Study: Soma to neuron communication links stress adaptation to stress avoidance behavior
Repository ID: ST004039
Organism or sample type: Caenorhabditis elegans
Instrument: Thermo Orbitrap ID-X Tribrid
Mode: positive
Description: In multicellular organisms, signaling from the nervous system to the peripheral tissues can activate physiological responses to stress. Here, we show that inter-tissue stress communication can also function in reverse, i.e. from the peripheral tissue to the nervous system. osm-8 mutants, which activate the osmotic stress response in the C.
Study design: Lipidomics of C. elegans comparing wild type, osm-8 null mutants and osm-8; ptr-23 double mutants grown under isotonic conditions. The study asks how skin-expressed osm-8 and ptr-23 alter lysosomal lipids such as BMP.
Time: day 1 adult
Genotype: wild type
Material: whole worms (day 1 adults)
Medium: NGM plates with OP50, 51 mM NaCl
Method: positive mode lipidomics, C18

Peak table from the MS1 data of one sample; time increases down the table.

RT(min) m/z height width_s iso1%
1.74 367.3206 2.5e5 17 -
1.74 305.2473 1.9e5 38 -
1.77 564.3059 2.2e6 14 28
1.77 384.3471 3.0e5 20 -
1.77 319.1945 1.9e5 286 -
1.79 433.1774 9.8e5 14 27
1.79 256.2270 9.6e5 12 20
1.79 478.2354 8.5e5 14 38
1.79 472.2904 6.9e5 14 25
1.79 442.7910 5.5e5 29 -
1.79 450.2041 5.1e5 9 19
1.79 402.2485 2.5e5 316 -
1.79 491.2307 2.4e5 11 -
1.82 503.3245 1.1e6 11 29
1.82 267.2318 7.6e5 15 23
1.82 542.3023 2.0e5 11 -
1.84 480.3083 1.2e6 12 27
1.84 323.2580 9.3e5 23 21
1.84 422.3264 7.7e5 11 28
1.84 372.3107 7.0e5 11 26
1.84 274.2740 4.7e5 17 -
1.84 522.2589 2.9e5 9 -
1.84 545.3326 2.8e5 12 -
1.84 322.1859 2.8e5 147 -
1.84 434.2382 2.6e5 147 -
1.84 298.3468 2.2e5 11 -
1.84 542.2969 2.1e5 14 -
1.84 271.1541 1.9e5 242 -
1.87 530.3234 2.7e5 18 36
1.87 340.2846 2.2e5 18 -
1.87 528.4105 1.9e5 15 -
1.89 640.3608 1.3e6 21 32
1.89 561.3637 1.1e6 14 51
1.89 318.1910 8.2e5 318 -
1.89 1121.7205 3.3e5 14 82
1.89 484.3841 2.8e5 14 -
1.89 452.2489 2.3e5 287 -
1.89 428.3368 2.0e5 20 -
1.92 357.2146 6.6e5 9 43
1.92 540.3060 4.2e5 14 23
